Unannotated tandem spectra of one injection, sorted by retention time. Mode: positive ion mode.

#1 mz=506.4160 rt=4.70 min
strong (>30%): 59.0635 88.1130 447.3806 489.3091
medium (5-30%): 60.0669 321.1208 377.1839 433.2473 448.3856
weak (<5%): 504.8146

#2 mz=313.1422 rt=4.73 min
strong (>30%): 91.0549 149.0219 205.0826 313.1438
medium (5-30%): 59.0618 184.0990 212.1259 295.2276 296.2042 296.2312

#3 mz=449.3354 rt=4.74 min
strong (>30%): 59.0635 449.3320
medium (5-30%): 139.0736 140.0786 181.0868 182.0913 431.3748
weak (<5%): 122.0705 389.3719 407.3723

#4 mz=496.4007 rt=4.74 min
strong (>30%): 155.0690 283.1779 317.3183 335.3376 353.3352 414.2730 419.3492 436.3082 479.3671 479.3969

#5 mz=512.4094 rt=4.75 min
strong (>30%): 327.2008 512.4127
medium (5-30%): 177.1118 419.3433 471.3772 495.3881
weak (<5%): 133.0843 375.3292 470.3717 471.3572

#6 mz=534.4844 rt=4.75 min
strong (>30%): 88.1132 447.3833 534.4858

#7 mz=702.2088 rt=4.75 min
strong (>30%): 184.0726 355.0694 371.1004 445.1185 702.2110
medium (5-30%): 223.0634 281.0501 341.0150 429.0899 667.1719

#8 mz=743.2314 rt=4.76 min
strong (>30%): 743.2364
medium (5-30%): 59.0626
weak (<5%): 184.0753 262.1752 447.3773 628.5290 684.4164 685.4966 712.3610 726.4927

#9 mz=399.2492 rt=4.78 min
strong (>30%): 299.1609 399.2464
medium (5-30%): 59.0631 199.0723 256.9571 338.9659 350.3365 364.3605
weak (<5%): 143.0135 382.3297

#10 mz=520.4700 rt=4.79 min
strong (>30%): 74.0988 447.3813 520.4747
medium (5-30%): 102.1278 133.0874 264.2739 503.3017
weak (<5%): 429.3659 485.3645 502.4900

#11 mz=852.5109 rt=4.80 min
strong (>30%): 601.5168 852.5162
medium (5-30%): 575.4924 835.4868
weak (<5%): 573.4720 574.4861 834.5984

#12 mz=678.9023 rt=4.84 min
strong (>30%): 204.0876 264.2675 274.0975 292.1024 327.3371 520.5111
medium (5-30%): 185.0735 366.1337 520.5494 669.8935

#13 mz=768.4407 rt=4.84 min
strong (>30%): 274.0916 292.1008 366.1386 520.5078 614.3812 657.2310 759.9277
medium (5-30%): 204.0853 264.2682 454.1540

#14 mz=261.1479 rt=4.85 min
strong (>30%): 98.9765 160.0336
medium (5-30%): 99.9819 141.0056 158.9974 159.0330 201.0320 226.1889 244.1248 244.1590

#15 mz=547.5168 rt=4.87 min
strong (>30%): 210.1846 547.5182
medium (5-30%): 227.2095 448.3816 530.4874
weak (<5%): 59.0617 101.1025 209.2000 447.3846 487.2566

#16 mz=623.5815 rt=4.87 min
strong (>30%): 623.5809
medium (5-30%): 59.0642 286.2484 547.5143
weak (<5%): 59.0755 210.1831 227.2147 228.1939 528.2087 621.5728

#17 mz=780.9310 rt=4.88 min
strong (>30%): 184.0719 537.3409 550.3494 722.5367
medium (5-30%): 366.1263 520.4935 621.4039 650.4532 722.5135 780.9207

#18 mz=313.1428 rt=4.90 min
strong (>30%): 91.0546 149.0233 205.0837 313.1422
medium (5-30%): 59.0651 239.0645 296.2201 296.2384
weak (<5%): 65.0405 296.1995

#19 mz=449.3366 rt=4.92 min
strong (>30%): 59.0637 449.3370
weak (<5%): 165.0839 403.3899 413.3808 431.3907

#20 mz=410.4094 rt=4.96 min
strong (>30%): 59.0636 132.1371 149.0226 150.0252 393.2874 410.4094
medium (5-30%): 151.0302 281.1674 350.3373 393.3228

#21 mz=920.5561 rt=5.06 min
strong (>30%): 577.5177 903.5331
medium (5-30%): 920.5649
weak (<5%): 625.5159 643.5299 860.5001

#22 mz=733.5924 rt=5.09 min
strong (>30%): 184.0726 675.5409
medium (5-30%): 548.4752 698.5464 700.4792
weak (<5%): 641.3871

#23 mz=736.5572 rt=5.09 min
strong (>30%): 678.5018
medium (5-30%): 184.0723 736.5551

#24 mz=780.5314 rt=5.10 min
strong (>30%): 780.5326
medium (5-30%): 184.0726 678.5078 679.5018 682.5624
weak (<5%): 264.2646 520.5078 680.4999 700.4840 722.5343

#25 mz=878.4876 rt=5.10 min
strong (>30%): 601.5052
medium (5-30%): 366.1339 512.1891 520.5099 599.4993 600.5017 678.5051 861.5311 862.6281 869.9705

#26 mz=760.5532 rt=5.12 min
strong (>30%): 700.4839 702.5028
medium (5-30%): 184.0720
weak (<5%): 641.4152

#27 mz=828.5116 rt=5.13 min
strong (>30%): 577.5170 828.5179
medium (5-30%): 551.4938 811.4869
weak (<5%): 549.4851 550.4902

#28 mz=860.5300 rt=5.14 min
strong (>30%): 577.5162 843.5124
medium (5-30%): 700.4879 860.5328
weak (<5%): 583.5049 600.5034 701.4901 702.4872 756.4417 802.5547

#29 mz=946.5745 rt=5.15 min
strong (>30%): 603.5323 929.5455
medium (5-30%): 946.5743
weak (<5%): 700.4825

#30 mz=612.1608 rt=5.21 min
strong (>30%): 281.0493 297.0823 355.0680 595.1363 612.1608
medium (5-30%): 207.0312 223.0637 266.9959 299.0584 373.0722

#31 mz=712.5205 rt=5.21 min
strong (>30%): 712.5232
medium (5-30%): 184.0723 523.4685
weak (<5%): 529.4221 570.4606 571.4629 653.3979 653.4244 695.4577 695.4813

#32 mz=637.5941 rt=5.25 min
strong (>30%): 637.5958
medium (5-30%): 59.0638 496.4420 522.4593 547.5161
weak (<5%): 184.0736 210.1817 227.2137 495.4291 605.5722

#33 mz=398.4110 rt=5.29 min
strong (>30%): 59.0638 340.3565 398.4088
weak (<5%): 363.3005 381.3806

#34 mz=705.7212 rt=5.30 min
strong (>30%): 184.0719 185.0752 340.3565 366.3716
medium (5-30%): 349.3449 703.2585
weak (<5%): 124.9996 331.3344

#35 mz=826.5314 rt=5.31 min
strong (>30%): 549.4837
medium (5-30%): 808.5681 809.5131
weak (<5%): 184.0718 327.2901 385.2717 643.4710

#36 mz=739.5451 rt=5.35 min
strong (>30%): 523.4694 550.4897
medium (5-30%): 722.4971
weak (<5%): 184.0734 549.4915 556.5039 598.4753

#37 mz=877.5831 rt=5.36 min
strong (>30%): 600.5051
medium (5-30%): 599.5011 860.5281
weak (<5%): 313.2716 314.2761

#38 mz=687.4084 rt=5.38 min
strong (>30%): 546.4564 687.4044
medium (5-30%): 204.0822 264.2657 366.1448 512.1786 520.4985 545.4547 614.3764 678.3984

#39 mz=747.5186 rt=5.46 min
strong (>30%): 184.0730 575.4995 689.5586
medium (5-30%): 730.5372 747.5129
weak (<5%): 531.4665 606.5538 726.4922 738.5248 741.5350

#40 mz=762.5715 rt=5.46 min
strong (>30%): 704.5179 762.5708
medium (5-30%): 184.0723
weak (<5%): 577.5102 621.4828

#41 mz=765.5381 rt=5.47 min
strong (>30%): 549.4850 576.5042
medium (5-30%): 748.5095 765.5379
weak (<5%): 575.5002

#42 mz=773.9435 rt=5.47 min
strong (>30%): 264.2687 274.0932 292.0988 366.1348 548.5395 657.2354 773.9468
medium (5-30%): 204.0859 628.3943 710.5988

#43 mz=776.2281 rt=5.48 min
strong (>30%): 593.4518 717.4441 776.2263
medium (5-30%): 281.0507 355.0672 371.0993 429.0863 445.1174 503.1051 741.1906

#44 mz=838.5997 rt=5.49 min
strong (>30%): 780.5502 838.5876
medium (5-30%): 184.0726 649.5146 653.5385
weak (<5%): 652.5379

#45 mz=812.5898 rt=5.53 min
strong (>30%): 754.5358 812.5851
medium (5-30%): 184.0732
weak (<5%): 627.5270

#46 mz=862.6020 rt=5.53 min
strong (>30%): 602.5197 804.5512 862.6003
medium (5-30%): 184.0723 601.5153 731.5403

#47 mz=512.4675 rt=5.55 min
strong (>30%): 88.1141 327.1998 512.4635
medium (5-30%): 133.0862 177.1155 495.3923
weak (<5%): 88.0735 88.0829 89.0598 283.1783

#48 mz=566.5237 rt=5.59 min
strong (>30%): 566.5209
medium (5-30%): 59.0635 490.4167 548.5068 548.5463 549.3388 564.7047
weak (<5%): 132.1323 490.3885 490.4323

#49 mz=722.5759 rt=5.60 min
strong (>30%): 664.5256 722.5669
medium (5-30%): 184.0722

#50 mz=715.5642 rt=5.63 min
strong (>30%): 715.5635
medium (5-30%): 184.0724 574.4777
weak (<5%): 286.2419 572.4730 573.4828 600.4995 680.5353 680.5593 697.5652

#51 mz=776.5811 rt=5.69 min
strong (>30%): 718.5346 776.5773
medium (5-30%): 184.0725
weak (<5%): 339.2887 340.2923

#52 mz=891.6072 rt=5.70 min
strong (>30%): 614.5205 874.5531
medium (5-30%): 613.5185 631.5549 675.5308 833.5772
weak (<5%): 327.2892 612.5436 629.5479 630.5527

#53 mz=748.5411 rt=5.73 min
strong (>30%): 748.5441
medium (5-30%): 184.0716 496.3350 690.5399
weak (<5%): 468.3063 563.4981 563.5247 645.4478 703.5745 704.5778

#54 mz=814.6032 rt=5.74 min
strong (>30%): 756.5482
medium (5-30%): 184.0723 814.6017

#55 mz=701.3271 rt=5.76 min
strong (>30%): 184.0684 521.5170 559.4581 560.4620 560.4835
medium (5-30%): 184.0587 642.4515 683.5472

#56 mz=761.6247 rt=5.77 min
strong (>30%): 703.5717
medium (5-30%): 184.0726 761.6230

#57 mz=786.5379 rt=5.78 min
strong (>30%): 601.5156
medium (5-30%): 726.5548
weak (<5%): 341.3008 667.4803 703.5700

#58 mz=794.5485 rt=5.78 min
strong (>30%): 184.0719 707.5342
medium (5-30%): 339.2869 340.2924 341.2969 387.2856 706.5320 736.5790 777.5466
weak (<5%): 361.2710

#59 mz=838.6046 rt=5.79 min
strong (>30%): 780.5500
medium (5-30%): 184.0723 578.5194 653.5445 707.5348
weak (<5%): 697.5146 706.5347

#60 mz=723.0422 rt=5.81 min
strong (>30%): 184.0729 723.0468
medium (5-30%): 520.5090 551.4981 693.5005 706.5336
weak (<5%): 125.0021 185.0766 502.5033 521.5210

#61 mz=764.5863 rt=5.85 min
strong (>30%): 623.5013 706.5347
medium (5-30%): 184.0729 579.5236

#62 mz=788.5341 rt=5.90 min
strong (>30%): 603.5314 647.4971 788.5330
medium (5-30%): 730.5333
weak (<5%): 184.0724 728.5145

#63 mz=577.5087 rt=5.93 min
strong (>30%): 361.2726 577.5168
medium (5-30%): 560.2964
weak (<5%): 102.0546 203.1804 265.2503 269.2247 542.2819

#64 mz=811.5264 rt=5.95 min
strong (>30%): 811.5355
medium (5-30%): 262.0506 263.0516 626.5201
weak (<5%): 184.0713 185.0744 571.3251 729.5315 794.5814 808.9304

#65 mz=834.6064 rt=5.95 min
strong (>30%): 184.0728 733.5554
medium (5-30%): 185.0759 186.0760 732.5549 734.5633
weak (<5%): 649.5226 831.9289

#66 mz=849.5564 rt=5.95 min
strong (>30%): 732.5502
medium (5-30%): 184.0723 633.5170 733.5565 734.5582 832.5488
weak (<5%): 102.0564 350.3073 566.2904 633.5406

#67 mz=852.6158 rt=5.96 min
strong (>30%): 184.0727 636.5348 653.5475 794.5695 835.5593
medium (5-30%): 571.3167 653.5189 735.5499 754.5278 770.5033

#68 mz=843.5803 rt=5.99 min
strong (>30%): 627.5306
medium (5-30%): 826.5540 843.5814

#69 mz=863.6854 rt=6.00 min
strong (>30%): 678.5511 732.5490 863.6792
medium (5-30%): 184.0723 603.5307
weak (<5%): 577.5132

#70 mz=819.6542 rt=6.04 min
strong (>30%): 732.5501
medium (5-30%): 184.0726 603.5313 819.6436
weak (<5%): 802.5541

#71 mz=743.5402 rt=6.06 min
strong (>30%): 732.5502
medium (5-30%): 184.0725 571.4639 602.5115 695.4566 733.5532
weak (<5%): 146.9807 560.4733 601.5063 684.4600

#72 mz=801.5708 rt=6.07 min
strong (>30%): 544.3008 585.5217 784.5396 801.5719
medium (5-30%): 102.0547 324.2861 363.2909 496.3045 518.2858 616.5384

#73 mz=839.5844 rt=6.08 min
strong (>30%): 654.5507
medium (5-30%): 653.5477

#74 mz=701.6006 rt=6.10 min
strong (>30%): 521.5104 683.5609
medium (5-30%): 264.2682 265.2717 503.4995 520.5070 539.5201
weak (<5%): 282.2791 502.4934 505.5144

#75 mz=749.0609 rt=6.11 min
strong (>30%): 184.0731 717.5847 739.5659
medium (5-30%): 556.4896 575.4927 680.4878 721.4792 721.5469 722.5644 749.0690

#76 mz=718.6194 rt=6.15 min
strong (>30%): 184.0724 185.0758
medium (5-30%): 700.5818
weak (<5%): 125.0002 556.5295 716.2892

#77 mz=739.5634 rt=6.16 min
strong (>30%): 739.5691
medium (5-30%): 556.5038 680.4975
weak (<5%): 184.0748 534.5139 598.4876 624.5079 720.5466

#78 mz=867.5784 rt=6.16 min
strong (>30%): 651.5314 809.5840
medium (5-30%): 850.5575
weak (<5%): 184.0724 590.5574 808.5801

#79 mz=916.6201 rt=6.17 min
strong (>30%): 639.5659 899.5925
medium (5-30%): 656.5690 758.5621 856.5275 858.6038 916.6147
weak (<5%): 578.5186 630.5519 785.5752

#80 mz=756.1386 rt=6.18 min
strong (>30%): 184.0717 549.4912 732.5372
medium (5-30%): 185.0749 551.4908 573.4946 733.5359 734.5621 735.5576 754.5182

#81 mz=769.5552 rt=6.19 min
strong (>30%): 758.5646 769.5639
medium (5-30%): 184.0733 628.5276
weak (<5%): 586.4860 597.4838 626.5113 710.4806 721.4781 759.5721

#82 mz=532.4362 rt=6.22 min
strong (>30%): 532.4349
medium (5-30%): 207.0994 249.1111 473.3964
weak (<5%): 153.0926 165.0914 313.2782 413.3731 431.3809 515.4128

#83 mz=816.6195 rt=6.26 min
strong (>30%): 631.5532 758.5644
medium (5-30%): 184.0725 629.5438 630.5500 675.5308

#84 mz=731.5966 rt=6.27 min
strong (>30%): 731.5984
medium (5-30%): 184.0730
weak (<5%): 185.0714 577.5112 729.2615

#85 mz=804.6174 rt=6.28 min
strong (>30%): 746.5649
medium (5-30%): 184.0725 804.6122

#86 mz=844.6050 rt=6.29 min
strong (>30%): 628.5353 786.5894
medium (5-30%): 184.0735 627.5322 785.5834 827.5637
weak (<5%): 185.0764 655.5635

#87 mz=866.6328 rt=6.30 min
strong (>30%): 808.5807
medium (5-30%): 184.0734 606.5504 681.5712
weak (<5%): 589.5557 605.5493 680.5675 849.5814

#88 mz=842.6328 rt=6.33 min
strong (>30%): 784.5799
medium (5-30%): 184.0726 657.5698 842.6210
weak (<5%): 656.5679

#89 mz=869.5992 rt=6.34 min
strong (>30%): 653.5467 869.6085
medium (5-30%): 811.5961 852.5677
weak (<5%): 786.5861

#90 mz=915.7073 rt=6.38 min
strong (>30%): 784.5806 915.7079
medium (5-30%): 184.0727 655.5630
weak (<5%): 730.5858

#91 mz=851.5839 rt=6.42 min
strong (>30%): 635.5406 734.5674 793.5871 834.5637 851.5800
medium (5-30%): 102.0557 184.0727 352.3222 385.2723 566.2849

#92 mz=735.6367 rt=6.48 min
strong (>30%): 184.0718 185.0743
medium (5-30%): 124.9995 184.9610 497.3409 733.2161
weak (<5%): 86.0980 479.3311 496.3383 552.5026

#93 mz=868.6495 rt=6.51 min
strong (>30%): 810.5969
medium (5-30%): 184.0724 683.5870
weak (<5%): 681.5757 682.5814

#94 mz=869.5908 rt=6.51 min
strong (>30%): 653.5458 811.6003
medium (5-30%): 184.0729 684.5930 810.5986 852.5727
weak (<5%): 682.5845 728.5674

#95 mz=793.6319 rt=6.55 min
strong (>30%): 184.0725 652.5353
medium (5-30%): 608.5576 651.5310 735.5699
weak (<5%): 185.0754 606.5503 607.5565 760.5769

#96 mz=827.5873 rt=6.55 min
strong (>30%): 542.2863 611.5363 769.5953 810.5612 827.5900
medium (5-30%): 102.0559 307.3002 352.3207 361.2708 767.5938

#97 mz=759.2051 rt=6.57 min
strong (>30%): 184.0731
medium (5-30%): 124.9993 185.0757 605.5499 734.5614 735.5498 735.5716 756.5392 757.5587
weak (<5%): 605.5334

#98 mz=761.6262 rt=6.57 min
strong (>30%): 184.0723 185.0746
medium (5-30%): 86.0985 125.0002 184.8565 184.9617 759.1487
weak (<5%): 496.3384 497.3411 578.5197

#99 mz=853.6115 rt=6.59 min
strong (>30%): 637.5540 836.5790 853.6095
medium (5-30%): 102.0560 352.3267 387.2893 568.2990 625.5163 795.5858 795.6146

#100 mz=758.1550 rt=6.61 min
strong (>30%): 184.0730
medium (5-30%): 361.2741 615.5385
weak (<5%): 185.0749

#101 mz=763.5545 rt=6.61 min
strong (>30%): 184.0724 185.0757 186.0770
medium (5-30%): 187.0797
weak (<5%): 125.0000 760.5804 761.1446

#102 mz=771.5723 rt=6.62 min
strong (>30%): 184.0725 630.5385 760.5807
medium (5-30%): 599.4984 628.5354 629.5346 723.4905
weak (<5%): 185.0751 577.5155 761.5884

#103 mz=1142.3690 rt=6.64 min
strong (>30%): 760.5801 761.5840 762.5871
medium (5-30%): 184.0748 763.5843
weak (<5%): 782.5560 786.5911

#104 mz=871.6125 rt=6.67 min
strong (>30%): 655.5632
medium (5-30%): 788.6027 854.5859 871.6169
weak (<5%): 787.6050

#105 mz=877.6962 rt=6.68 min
strong (>30%): 760.5815 762.5873 877.6913
medium (5-30%): 184.0728 617.5779 761.5875 819.6059
weak (<5%): 605.5461 790.5460 790.6022

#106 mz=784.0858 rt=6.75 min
strong (>30%): 184.0717
medium (5-30%): 577.5326 578.5231 628.5344 724.4558 757.4683 761.6109 762.5315 775.6123 782.5632

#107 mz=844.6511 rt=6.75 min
strong (>30%): 786.5949
medium (5-30%): 184.0723 659.5841
weak (<5%): 703.5604

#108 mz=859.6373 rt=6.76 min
strong (>30%): 786.5948 800.5176
medium (5-30%): 184.0726 492.2868 643.5488 643.5728 654.5465 676.5328 758.5323 760.5834

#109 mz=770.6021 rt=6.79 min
strong (>30%): 770.5968
medium (5-30%): 184.0723 629.5383
weak (<5%): 627.5283 628.5300

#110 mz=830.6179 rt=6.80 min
strong (>30%): 645.5797 830.6100
medium (5-30%): 184.0731 545.2868 614.5553 631.5644 772.6077 813.5833
weak (<5%): 483.3627 545.3226

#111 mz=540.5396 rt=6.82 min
strong (>30%): 265.2720 522.5132
medium (5-30%): 264.2684 266.2749 504.5016
weak (<5%): 253.2720 283.2817 284.2855 492.5009 520.5087

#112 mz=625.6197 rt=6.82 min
strong (>30%): 88.1130 625.6180
medium (5-30%): 264.2693 520.5110 538.5167 538.5336 608.3894
weak (<5%): 496.2612 502.5019 608.4100

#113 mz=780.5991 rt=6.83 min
strong (>30%): 639.5394 722.5894 763.5642
medium (5-30%): 102.0550 184.0723 494.2893 495.2861 564.5419 721.5898
weak (<5%): 638.5557

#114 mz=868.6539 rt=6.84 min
strong (>30%): 683.5930 810.5965
weak (<5%): 184.0728

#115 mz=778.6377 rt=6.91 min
strong (>30%): 720.5861
medium (5-30%): 184.0723 637.5491
weak (<5%): 388.2928 389.2953 414.3072 415.3108

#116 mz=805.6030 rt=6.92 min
strong (>30%): 747.6066
medium (5-30%): 184.0732 589.5509 746.6018 788.5749
weak (<5%): 520.3007

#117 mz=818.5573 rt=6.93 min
strong (>30%): 184.0732 633.5793
medium (5-30%): 677.5453 759.5286 760.5826
weak (<5%): 550.3294

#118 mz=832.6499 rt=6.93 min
strong (>30%): 774.5981
medium (5-30%): 184.0728 616.5736 745.5833 815.5970
weak (<5%): 604.5344

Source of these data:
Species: Homo sapiens
Run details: strain: GSC 8-11; material: cultured cells; genotype: scrambled shRNA control
Project: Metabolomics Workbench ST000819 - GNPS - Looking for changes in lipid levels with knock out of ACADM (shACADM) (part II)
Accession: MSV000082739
